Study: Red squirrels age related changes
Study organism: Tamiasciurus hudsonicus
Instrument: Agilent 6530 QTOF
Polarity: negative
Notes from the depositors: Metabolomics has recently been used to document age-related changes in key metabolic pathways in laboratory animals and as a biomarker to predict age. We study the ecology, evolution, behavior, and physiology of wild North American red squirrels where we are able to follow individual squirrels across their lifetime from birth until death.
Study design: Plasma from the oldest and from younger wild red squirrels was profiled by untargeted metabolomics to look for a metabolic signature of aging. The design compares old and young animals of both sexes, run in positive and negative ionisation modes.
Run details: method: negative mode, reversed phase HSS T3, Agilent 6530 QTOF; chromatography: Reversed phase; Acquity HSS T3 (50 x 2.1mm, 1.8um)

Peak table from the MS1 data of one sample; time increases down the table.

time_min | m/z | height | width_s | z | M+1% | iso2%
13.88 | 309.103 | 1.6e3 | 2 | - | - | -
13.97 | 541.265 | 6.3e3 | 5 | 1 | 35 | -
13.98 | 134.865 | 1.5e3 | 8 | - | - | -
13.99 | 543.280 | 3.2e3 | 5 | 1 | 38 | -
13.99 | 207.932 | 1.4e3 | 28 | - | - | -
14.01 | 225.064 | 2.6e3 | 35 | - | - | -
14.03 | 343.213 | 7.4e3 | 5 | 1 | 21 | 12
14.03 | 424.197 | 3.2e3 | 6 | - | - | -
14.04 | 215.869 | 1.7e3 | 51 | - | - | -
14.06 | 225.110 | 3.5e3 | 7 | - | - | -
14.06 | 225.066 | 2.8e3 | 7 | 2 | 17 | -
14.07 | 204.947 | 1.4e3 | 15 | - | - | -
14.08 | 365.145 | 1.7e3 | 12 | - | - | -
14.09 | 539.250 | 2.0e3 | 5 | 1 | 51 | -
14.09 | 248.960 | 1.6e3 | 104 | - | - | -
14.10 | 345.144 | 3.3e3 | 5 | 1 | 24 | -
14.11 | 381.123 | 4.4e3 | 5 | 1 | 30 | 39
14.11 | 345.147 | 3.7e3 | 6 | 1 | 21 | -
14.13 | 431.227 | 1.7e3 | 5 | 1 | 30 | -
14.13 | 343.994 | 1.5e3 | 163 | - | - | -
14.14 | 183.102 | 2.1e3 | 6 | - | - | -
14.15 | 130.949 | 1.9e3 | 4 | - | - | -
14.15 | 387.185 | 1.6e3 | 11 | - | - | -
14.17 | 494.192 | 1.5e3 | 5 | 1 | 42 | -
14.18 | 225.070 | 3.3e3 | 4 | - | - | -
14.18 | 609.253 | 1.8e3 | 5 | 1 | 34 | -
14.18 | 219.847 | 1.8e3 | 91 | - | - | -
14.19 | 265.852 | 1.6e3 | 92 | - | - | -
14.20 | 225.109 | 1.5e3 | 4 | - | - | -
14.22 | 313.120 | 3.7e3 | 5 | - | - | -
14.22 | 224.564 | 3.5e3 | 127 | - | - | -
14.23 | 177.128 | 1.5e3 | 5 | - | - | -
14.27 | 171.082 | 2.1e3 | 5 | - | - | -
14.28 | 600.284 | 3.6e3 | 8 | 1 | 37 | 14
14.29 | 221.843 | 1.7e3 | 68 | - | - | -
14.30 | 411.186 | 4.2e3 | 10 | 1 | 28 | -
14.31 | 343.213 | 4.1e3 | 13 | - | - | -
14.33 | 213.114 | 2.1e3 | 5 | - | - | -
14.33 | 134.865 | 1.8e3 | 54 | - | - | -
14.36 | 253.109 | 4.2e3 | 6 | 1 | 16 | -
14.38 | 253.107 | 4.1e3 | 5 | - | - | -
14.38 | 640.333 | 1.5e3 | 5 | 1 | 48 | -
14.39 | 523.219 | 1.4e3 | 7 | 1 | 38 | -
14.40 | 225.108 | 1.9e3 | 6 | - | - | -
14.40 | 527.282 | 1.5e3 | 5 | 1 | 39 | -
14.44 | 263.129 | 4.6e3 | 5 | 1 | 21 | -
14.45 | 225.066 | 3.0e3 | 63 | - | - | -
14.45 | 433.209 | 1.7e3 | 5 | - | - | -
14.48 | 541.266 | 5.4e3 | 6 | 1 | 31 | 8
14.48 | 481.242 | 1.8e3 | 5 | - | - | -
14.49 | 387.185 | 5.3e3 | 11 | 1 | 26 | 12
14.52 | 225.068 | 2.8e3 | 4 | - | - | -
14.55 | 525.270 | 1.5e3 | 5 | 1 | 32 | -
14.56 | 242.946 | 1.6e3 | 20 | - | - | -
14.57 | 378.102 | 2.0e3 | 13 | 1 | 31 | -
14.59 | 347.186 | 2.1e3 | 5 | 1 | 23 | -
14.59 | 607.237 | 1.7e3 | 5 | 1 | 33 | -
14.62 | 207.931 | 1.5e3 | 70 | - | - | -
14.63 | 313.119 | 6.3e3 | 5 | 1 | 21 | -
14.63 | 759.385 | 3.5e3 | 5 | 2 | 80 | -
14.63 | 437.162 | 2.5e3 | 13 | - | - | -
14.63 | 349.096 | 1.7e3 | 5 | - | - | -
14.67 | 242.946 | 1.7e3 | 45 | - | - | -
14.70 | 180.102 | 5.6e3 | 6 | 1 | 15 | -
14.73 | 343.213 | 2.1e3 | 10 | - | - | -
14.77 | 525.271 | 8.8e3 | 5 | 1 | 33 | 9
14.77 | 427.180 | 1.6e3 | 26 | - | - | -
14.78 | 223.097 | 6.0e3 | 5 | - | - | -
14.83 | 481.243 | 6.3e3 | 5 | 1 | 36 | 10
14.83 | 291.123 | 2.7e3 | 4 | - | - | -
14.87 | 297.136 | 1.9e3 | 6 | - | - | -
14.89 | 541.265 | 4.5e3 | 5 | 1 | 29 | -
14.93 | 227.128 | 2.2e3 | 6 | - | - | -
14.95 | 211.134 | 3.4e3 | 5 | 1 | 15 | -
15.01 | 391.179 | 1.7e3 | 8 | - | - | -
15.04 | 541.266 | 6.3e3 | 6 | 1 | 35 | 10
15.09 | 215.128 | 2.7e3 | 5 | 1 | 18 | -
15.12 | 467.193 | 4.2e3 | 6 | 1 | 28 | -
15.13 | 451.201 | 1.5e3 | 9 | 1 | 21 | -
15.14 | 539.250 | 3.3e3 | 5 | 1 | 31 | -
15.19 | 251.096 | 3.7e3 | 11 | 1 | 19 | -
15.20 | 345.171 | 6.2e3 | 5 | 1 | 26 | -
15.20 | 227.128 | 2.0e3 | 12 | - | - | -
15.26 | 221.118 | 6.5e3 | 6 | 1 | 17 | -
15.27 | 879.950 | 1.7e3 | 4 | 2 | 62 | -
15.27 | 237.112 | 1.5e3 | 5 | - | - | -
15.28 | 291.123 | 2.5e3 | 5 | - | - | -
15.28 | 289.112 | 1.8e3 | 6 | - | - | -
15.29 | 488.192 | 4.0e3 | 4 | 1 | 30 | -
15.29 | 134.865 | 1.7e3 | 18 | - | - | -
15.30 | 193.091 | 3.5e3 | 3 | 1 | 12 | -
15.31 | 314.102 | 1.5e3 | 6 | - | - | -
15.34 | 343.212 | 5.8e3 | 6 | 1 | 20 | 9
15.34 | 385.170 | 3.1e3 | 14 | 1 | 31 | -
15.36 | 249.113 | 2.6e3 | 6 | 1 | 17 | -
15.36 | 309.102 | 2.4e3 | 13 | 1 | 18 | -
15.36 | 779.460 | 2.3e3 | 5 | 1 | 49 | 54
15.37 | 371.188 | 3.5e3 | 8 | 1 | 21 | -
15.38 | 387.185 | 2.0e3 | 13 | - | - | -
15.38 | 269.839 | 1.8e3 | 36 | - | - | -
15.40 | 427.117 | 3.0e3 | 19 | 1 | 23 | -
15.40 | 259.816 | 1.9e3 | 28 | - | - | -
15.40 | 271.835 | 1.6e3 | 26 | - | - | -
15.41 | 493.106 | 1.4e3 | 15 | - | - | -
15.42 | 425.118 | 6.8e3 | 17 | - | - | -
15.43 | 207.836 | 5.6e3 | 85 | - | - | -
15.43 | 255.822 | 4.4e3 | 121 | - | - | -
15.43 | 503.133 | 4.0e3 | 15 | 1 | 29 | -
15.43 | 217.865 | 1.9e3 | 42 | - | - | -
15.43 | 209.834 | 1.8e3 | 33 | - | - | -
15.44 | 757.307 | 4.1e3 | 12 | 1 | 52 | -
15.44 | 497.117 | 2.5e3 | 15 | - | - | -
15.44 | 265.851 | 2.4e3 | 37 | - | - | -
15.44 | 333.208 | 2.9e3 | 5 | 1 | 18 | -
15.44 | 221.843 | 1.8e3 | 38 | - | - | -
15.44 | 369.325 | 1.7e3 | 5 | - | - | -
15.44 | 125.873 | 1.4e3 | 30 | - | - | -
15.45 | 197.808 | 1.8e3 | 13 | - | - | -
15.45 | 426.121 | 1.6e3 | 18 | - | - | -
15.45 | 199.133 | 1.5e3 | 7 | - | - | -
15.46 | 195.814 | 1.4e3 | 10 | - | - | -
15.47 | 951.422 | 3.3e3 | 5 | 1 | 73 | 30
15.48 | 257.819 | 4.9e3 | 34 | - | - | -
15.48 | 219.847 | 2.3e3 | 48 | 1 | 21 | -
15.48 | 605.239 | 2.1e3 | 6 | 1 | 48 | -
15.49 | 205.839 | 5.8e3 | 86 | - | - | -
15.49 | 267.848 | 1.4e3 | 119 | - | - | -
15.49 | 164.835 | 1.6e3 | 23 | - | - | -
15.51 | 129.128 | 1.9e3 | 10 | - | - | -
15.51 | 134.864 | 1.5e3 | 19 | - | - | -
15.51 | 233.862 | 1.4e3 | 18 | - | - | -
15.52 | 343.212 | 6.3e3 | 5 | 1 | 21 | 10
15.52 | 225.066 | 3.1e3 | 36 | - | - | -
15.52 | 437.150 | 1.8e3 | 7 | - | - | -
15.53 | 329.141 | 1.6e3 | 4 | - | - | -
15.54 | 251.093 | 2.4e3 | 3 | 1 | 23 | -
15.54 | 343.122 | 1.7e3 | 5 | 1 | 33 | -
15.56 | 413.201 | 3.9e3 | 12 | - | - | -
15.56 | 291.124 | 3.8e3 | 5 | 1 | 27 | -
15.57 | 361.128 | 1.8e3 | 4 | - | - | -
15.60 | 313.120 | 1.6e3 | 6 | - | - | -
15.62 | 819.420 | 1.9e3 | 5 | 2 | 88 | -
15.62 | 173.118 | 1.6e3 | 13 | - | - | -
15.67 | 207.929 | 1.4e3 | 14 | - | - | -
15.70 | 238.078 | 3.6e3 | 246 | - | - | -
15.71 | 227.128 | 2.7e3 | 5 | 1 | 20 | -
15.71 | 453.216 | 2.3e3 | 9 | 1 | 26 | -
15.72 | 242.946 | 1.5e3 | 25 | - | - | -
15.74 | 369.221 | 1.8e3 | 9 | - | - | -
15.74 | 411.237 | 1.8e3 | 10 | - | - | -
15.77 | 397.170 | 3.1e3 | 15 | - | - | -
15.77 | 265.852 | 1.6e3 | 15 | - | - | -
15.79 | 313.120 | 3.4e3 | 5 | 1 | 18 | -
15.80 | 415.197 | 8.7e3 | 6 | 1 | 25 | 7
15.81 | 291.123 | 6.3e3 | 6 | 1 | 22 | -
15.84 | 265.849 | 1.5e3 | 6 | - | - | -
15.85 | 293.139 | 6.3e3 | 5 | 1 | 24 | -
15.87 | 319.034 | 1.4e3 | 5 | - | - | -
15.88 | 195.102 | 3.9e3 | 5 | 1 | 11 | -
15.88 | 261.075 | 3.8e3 | 5 | - | - | -
15.88 | 329.061 | 2.7e3 | 4 | - | - | -
15.88 | 501.176 | 1.9e3 | 4 | - | - | -
15.89 | 307.080 | 8.9e3 | 5 | 1 | 17 | -
15.89 | 323.046 | 1.6e3 | 5 | - | - | -
15.89 | 225.066 | 2.6e3 | 195 | - | - | -
15.89 | 299.051 | 1.5e3 | 3 | - | - | -
15.91 | 521.204 | 2.8e3 | 5 | 1 | 30 | -
15.92 | 253.143 | 1.7e3 | 4 | - | - | -
15.93 | 389.930 | 3.4e3 | 6 | - | - | -
15.93 | 449.942 | 1.9e3 | 6 | - | - | -
15.94 | 170.073 | 9.1e3 | 5 | 1 | 16 | -
15.94 | 337.143 | 4.1e3 | 14 | - | - | -
15.94 | 287.046 | 3.4e3 | 5 | - | - | -
15.94 | 347.986 | 3.2e3 | 5 | - | - | -
15.94 | 359.044 | 3.2e3 | 5 | 1 | 18 | -
15.94 | 391.926 | 2.7e3 | 7 | 1 | 25 | 39
15.94 | 354.959 | 2.2e3 | 6 | 1 | 18 | 64
15.94 | 325.075 | 2.0e3 | 5 | - | - | -
15.94 | 459.185 | 2.0e3 | 4 | 1 | 32 | -
15.94 | 385.979 | 1.9e3 | 5 | - | - | -
15.94 | 549.151 | 1.8e3 | 3 | - | - | -
15.94 | 399.956 | 1.7e3 | 6 | - | - | -
15.94 | 481.176 | 3.4e3 | 3 | 1 | 40 | -
15.94 | 365.062 | 3.3e3 | 6 | 1 | 22 | -
15.94 | 173.059 | 1.5e3 | 4 | - | - | -
15.95 | 291.124 | 7.0e3 | 5 | 1 | 19 | -
15.95 | 514.284 | 2.0e3 | 7 | 1 | 40 | -
16.00 | 309.079 | 6.5e3 | 4 | 1 | 18 | -
16.00 | 377.065 | 1.5e3 | 6 | - | - | -
16.01 | 299.047 | 1.8e3 | 5 | - | - | -
16.02 | 293.139 | 5.5e3 | 5 | 1 | 20 | -
16.02 | 225.064 | 2.3e3 | 9 | - | - | -
16.03 | 331.156 | 4.3e3 | 5 | 1 | 24 | -
16.04 | 253.106 | 1.7e3 | 6 | - | - | -
16.07 | 481.197 | 2.8e3 | 6 | 1 | 30 | -
16.07 | 267.850 | 1.4e3 | 14 | - | - | -
16.08 | 437.163 | 3.8e3 | 13 | 1 | 26 | -
16.10 | 265.852 | 1.6e3 | 33 | - | - | -
16.14 | 190.928 | 2.3e3 | 329 | - | - | -
16.16 | 323.118 | 2.5e3 | 13 | 1 | 21 | -
16.19 | 553.229 | 1.5e3 | 6 | 1 | 44 | -
16.21 | 242.946 | 1.7e3 | 18 | - | - | -
16.22 | 164.926 | 2.0e3 | 59 | - | - | -
16.24 | 146.937 | 1.4e3 | 27 | - | - | -
16.24 | 411.187 | 1.9e3 | 15 | 1 | 27 | -
16.25 | 505.266 | 2.9e3 | 4 | 1 | 30 | -
16.28 | 967.004 | 1.6e3 | 124 | - | - | -
16.29 | 427.214 | 4.3e3 | 13 | 1 | 32 | -
16.29 | 165.091 | 2.8e3 | 5 | 1 | 14 | -
16.29 | 288.620 | 2.0e3 | 94 | 2 | 47 | -
16.30 | 294.178 | 2.0e3 | 4 | - | - | -
16.31 | 179.069 | 1.8e3 | 2 | 1 | 16 | -
16.32 | 272.186 | 1.5e3 | 6 | - | - | -
16.33 | 201.889 | 1.5e3 | 38 | - | - | -
16.33 | 242.950 | 1.5e3 | 3 | - | - | -
16.34 | 325.202 | 8.6e3 | 5 | 1 | 24 | 12
16.34 | 383.072 | 1.7e3 | 5 | - | - | -
16.34 | 271.834 | 1.4e3 | 26 | - | - | -
16.34 | 305.056 | 3.2e3 | 5 | - | - | -
16.34 | 528.264 | 3.1e3 | 45 | - | - | -
16.35 | 315.085 | 8.8e3 | 5 | 1 | 19 | -
16.35 | 217.865 | 1.6e3 | 97 | - | - | -
16.36 | 215.869 | 2.3e3 | 104 | - | - | -
16.38 | 267.848 | 1.5e3 | 26 | - | - | -
16.39 | 775.679 | 5.5e3 | 5 | 1 | 19 | -
16.39 | 291.066 | 2.5e3 | 4 | 1 | 29 | -
16.40 | 293.139 | 9.6e3 | 6 | 1 | 20 | 6
16.40 | 242.946 | 1.8e3 | 41 | - | - | -
16.41 | 347.244 | 9.2e3 | 5 | 1 | 23 | -
16.41 | 327.216 | 1.8e3 | 5 | 1 | 34 | -
16.42 | 367.160 | 5.9e3 | 14 | - | - | -
16.42 | 622.323 | 2.4e3 | 5 | 1 | 38 | -
16.44 | 368.163 | 1.6e3 | 14 | - | - | -
16.45 | 397.207 | 1.9e3 | 4 | - | - | -
16.47 | 221.946 | 2.5e3 | 405 | - | - | -
16.47 | 435.138 | 2.3e3 | 5 | 1 | 28 | 31
16.48 | 265.851 | 1.7e3 | 27 | - | - | -
16.49 | 269.839 | 1.5e3 | 27 | - | - | -
16.50 | 146.937 | 1.5e3 | 8 | - | - | -
16.52 | 251.128 | 3.4e3 | 5 | 1 | 18 | -
16.52 | 369.223 | 3.3e3 | 13 | - | - | -
16.53 | 443.158 | 2.9e3 | 5 | 1 | 25 | -
16.53 | 397.207 | 1.8e3 | 5 | - | - | -
16.54 | 255.122 | 2.2e3 | 5 | - | - | -
16.56 | 367.208 | 2.5e3 | 11 | - | - | -
16.56 | 225.068 | 2.5e3 | 5 | - | - | -
16.56 | 397.204 | 2.1e3 | 15 | - | - | -
16.57 | 351.218 | 1.7e3 | 10 | - | - | -
16.59 | 253.144 | 2.8e3 | 6 | - | - | -
16.59 | 361.177 | 2.3e3 | 6 | 1 | 27 | 41
16.59 | 381.157 | 1.7e3 | 9 | - | - | -
16.59 | 393.195 | 2.7e3 | 5 | - | - | -
16.59 | 353.233 | 2.4e3 | 6 | 1 | 23 | -
16.62 | 427.204 | 2.2e3 | 6 | 1 | 26 | -
16.64 | 398.937 | 4.0e3 | 15 | - | - | -
16.64 | 235.097 | 1.5e3 | 5 | - | - | -
16.67 | 293.139 | 1.1e4 | 8 | 1 | 19 | -
16.67 | 331.176 | 1.0e4 | 5 | 1 | 19 | -
16.68 | 297.125 | 2.3e3 | 8 | - | - | -
16.71 | 229.144 | 6.4e3 | 5 | 1 | 13 | -
16.71 | 253.137 | 1.8e3 | 6 | - | - | -
16.71 | 211.132 | 1.5e3 | 6 | - | - | -
16.73 | 371.191 | 4.8e3 | 16 | 1 | 29 | -
16.73 | 393.195 | 2.9e3 | 3 | 1 | 23 | -
16.73 | 361.174 | 2.1e3 | 5 | 1 | 20 | -
16.74 | 239.126 | 2.1e3 | 6 | - | - | -
16.77 | 241.144 | 1.0e4 | 5 | 1 | 15 | -
16.78 | 183.139 | 7.0e3 | 5 | - | - | -
16.78 | 415.214 | 1.5e3 | 24 | - | - | -
16.88 | 369.226 | 6.9e3 | 4 | 1 | 22 | -
16.89 | 741.368 | 1.5e3 | 5 | 2 | 94 | -
16.89 | 102.956 | 2.0e3 | 112 | - | - | -
16.89 | 269.839 | 1.5e3 | 31 | - | - | -
16.90 | 297.124 | 2.2e3 | 6 | 1 | 24 | -
16.94 | 295.132 | 1.8e3 | 12 | - | - | -
16.94 | 464.302 | 4.3e3 | 5 | 1 | 37 | 9
16.95 | 329.233 | 5.4e3 | 10 | 1 | 25 | -
16.96 | 209.834 | 1.4e3 | 73 | - | - | -
16.97 | 624.339 | 2.1e3 | 7 | - | - | -
16.97 | 134.865 | 2.0e3 | 101 | - | - | -
17.01 | 511.254 | 1.9e3 | 5 | 1 | 34 | -
17.05 | 242.948 | 1.7e3 | 13 | - | - | -
17.10 | 327.100 | 3.3e3 | 5 | 1 | 20 | -
17.10 | 353.234 | 2.7e3 | 8 | 1 | 25 | -
17.10 | 239.075 | 1.6e3 | 4 | - | - | -
17.11 | 174.956 | 7.0e3 | 686 | - | - | -
17.11 | 164.926 | 2.2e3 | 69 | - | - | -
17.13 | 367.159 | 7.7e3 | 17 | 1 | 23 | -
17.13 | 239.128 | 4.3e3 | 6 | - | - | -
17.14 | 351.217 | 6.6e3 | 7 | 1 | 22 | -
17.14 | 205.840 | 4.4e3 | 105 | - | - | -
17.15 | 125.873 | 1.4e3 | 32 | - | - | -
17.20 | 163.899 | 1.6e3 | 5 | - | - | -
17.20 | 201.889 | 1.5e3 | 25 | - | - | -
17.22 | 427.136 | 2.1e3 | 6 | - | - | -
17.24 | 242.945 | 1.7e3 | 11 | - | - | -
17.24 | 241.144 | 2.6e3 | 6 | - | - | -
17.27 | 233.861 | 1.7e3 | 69 | - | - | -
17.27 | 134.892 | 1.6e3 | 21 | - | - | -
17.29 | 469.227 | 2.2e3 | 14 | - | - | -
17.29 | 505.151 | 1.8e3 | 16 | - | - | -
17.30 | 351.218 | 7.3e3 | 5 | 1 | 22 | -
17.30 | 427.133 | 3.4e3 | 17 | 1 | 20 | 45
17.34 | 437.162 | 1.0e4 | 17 | 1 | 24 | -
17.34 | 347.187 | 1.9e3 | 5 | - | - | -
17.34 | 253.144 | 1.8e3 | 6 | 1 | 21 | -
17.35 | 255.089 | 1.8e3 | 5 | - | - | -
17.37 | 353.232 | 2.5e3 | 8 | - | - | -
17.39 | 269.839 | 1.7e3 | 27 | - | - | -
17.41 | 321.170 | 1.6e3 | 5 | - | - | -
17.42 | 255.822 | 2.9e3 | 81 | - | - | -
17.45 | 622.323 | 2.0e3 | 5 | 1 | 41 | -
17.45 | 271.835 | 1.6e3 | 53 | - | - | -
17.45 | 265.852 | 1.7e3 | 93 | - | - | -
17.46 | 309.171 | 9.9e3 | 5 | 1 | 21 | -
17.46 | 399.205 | 7.4e3 | 16 | 1 | 24 | -
17.46 | 455.164 | 1.8e3 | 11 | - | - | -
17.46 | 417.211 | 1.5e3 | 6 | - | - | -
17.50 | 465.193 | 4.8e3 | 13 | 1 | 29 | -
17.51 | 288.620 | 2.0e3 | 58 | - | - | -
17.53 | 467.262 | 1.7e3 | 7 | - | - | -
17.55 | 227.128 | 3.4e3 | 6 | 1 | 17 | -
17.56 | 471.242 | 1.9e3 | 14 | 1 | 36 | -
17.57 | 329.153 | 2.2e3 | 5 | - | - | -
17.57 | 242.946 | 1.7e3 | 6 | - | - | -
17.58 | 361.164 | 2.9e3 | 5 | - | - | -
17.58 | 613.358 | 1.9e3 | 5 | 1 | 39 | -
17.60 | 269.839 | 1.6e3 | 19 | - | - | -
17.63 | 515.285 | 2.7e3 | 6 | 1 | 35 | -
17.67 | 351.217 | 5.9e3 | 5 | 1 | 26 | -
17.68 | 417.213 | 5.0e3 | 6 | 1 | 29 | 26
17.68 | 541.337 | 1.7e3 | 5 | 1 | 44 | -
17.69 | 454.099 | 2.0e3 | 5 | - | - | -
17.70 | 365.210 | 5.2e3 | 5 | 1 | 27 | 45
17.70 | 201.149 | 3.1e3 | 5 | - | - | -
17.70 | 387.193 | 2.8e3 | 4 | 1 | 20 | 42
17.70 | 456.099 | 1.5e3 | 5 | - | - | -
17.72 | 467.265 | 2.3e3 | 6 | 1 | 31 | -
17.72 | 333.207 | 1.9e3 | 4 | 1 | 22 | -
17.73 | 227.129 | 9.2e3 | 5 | - | - | -
17.74 | 469.226 | 2.1e3 | 17 | - | - | -
17.74 | 265.109 | 1.7e3 | 3 | - | - | -
17.75 | 349.201 | 2.3e3 | 10 | 1 | 26 | -
17.75 | 456.202 | 8.8e3 | 5 | 1 | 28 | 6
17.75 | 279.124 | 5.2e3 | 5 | 1 | 19 | 9
17.75 | 375.217 | 1.6e3 | 6 | 1 | 37 | -
17.75 | 441.215 | 1.6e3 | 7 | 1 | 35 | 30
17.77 | 309.172 | 4.0e3 | 4 | - | - | -
17.77 | 132.868 | 1.6e3 | 128 | - | - | -
17.78 | 369.176 | 4.2e3 | 6 | - | - | -
17.80 | 269.839 | 1.4e3 | 10 | - | - | -
17.83 | 243.160 | 2.6e3 | 5 | 1 | 19 | -
17.84 | 293.176 | 6.0e3 | 5 | 1 | 21 | -
17.85 | 265.144 | 3.6e3 | 5 | 1 | 21 | -
17.85 | 387.192 | 2.3e3 | 5 | 1 | 25 | -
17.85 | 454.100 | 1.7e3 | 6 | - | - | -
17.85 | 465.248 | 1.0e4 | 5 | 1 | 32 | 8
17.85 | 397.214 | 8.4e3 | 4 | 1 | 22 | -
17.85 | 365.210 | 5.6e3 | 5 | 1 | 24 | 59
17.85 | 309.202 | 2.8e3 | 5 | - | - | -
17.90 | 497.274 | 2.2e3 | 5 | 1 | 39 | -
17.91 | 255.160 | 1.9e3 | 6 | 1 | 22 | -
17.92 | 516.294 | 3.7e3 | 5 | 1 | 46 | -
17.94 | 302.661 | 2.4e3 | 6 | 2 | 43 | -
17.94 | 279.867 | 1.5e3 | 92 | - | - | -
17.95 | 606.329 | 4.0e3 | 6 | 1 | 47 | 13
17.95 | 607.329 | 1.9e3 | 6 | 1 | 29 | -
17.95 | 343.994 | 1.4e3 | 118 | - | - | -
17.96 | 464.302 | 5.1e3 | 5 | - | - | -
17.96 | 201.889 | 1.7e3 | 37 | - | - | -
17.96 | 271.835 | 1.4e3 | 38 | - | - | -
17.97 | 465.298 | 1.9e3 | 4 | - | - | -
17.97 | 219.847 | 1.7e3 | 62 | 1 | 19 | -
17.98 | 371.190 | 5.9e3 | 16 | - | - | -
17.98 | 375.218 | 1.5e3 | 15 | - | - | -
18.01 | 495.259 | 1.6e3 | 6 | - | - | -
18.02 | 399.221 | 8.8e3 | 14 | 1 | 29 | -
18.02 | 369.225 | 5.4e3 | 5 | 1 | 28 | -
18.03 | 531.309 | 4.3e3 | 5 | 1 | 34 | 34
18.04 | 253.143 | 3.0e3 | 4 | 1 | 18 | -
18.04 | 134.864 | 1.6e3 | 48 | - | - | -
18.07 | 513.271 | 2.1e3 | 5 | 1 | 33 | -
18.10 | 353.233 | 2.5e3 | 6 | 1 | 27 | -
18.10 | 525.340 | 2.3e3 | 5 | 1 | 32 | -
18.10 | 446.291 | 1.5e3 | 4 | - | - | -
18.11 | 313.119 | 4.4e3 | 5 | 1 | 22 | -
18.11 | 242.948 | 1.9e3 | 28 | - | - | -
18.13 | 243.160 | 2.8e3 | 6 | 1 | 17 | -
18.15 | 164.924 | 1.6e3 | 6 | - | - | -
18.15 | 629.351 | 1.5e3 | 5 | - | - | -
18.16 | 321.148 | 4.1e3 | 14 | 1 | 16 | -
18.17 | 242.949 | 1.8e3 | 3 | - | - | -
18.19 | 309.198 | 2.9e3 | 3 | - | - | -
18.20 | 397.220 | 3.9e3 | 5 | 1 | 24 | -
18.20 | 330.236 | 6.8e3 | 5 | 1 | 21 | -
18.20 | 365.210 | 3.7e3 | 6 | 1 | 24 | 52
18.21 | 455.229 | 7.5e3 | 5 | 1 | 30 | -
18.22 | 368.897 | 3.0e3 | 21 | - | - | -
18.23 | 533.234 | 1.7e3 | 7 | 1 | 35 | -
18.24 | 164.926 | 1.9e3 | 122 | - | - | -
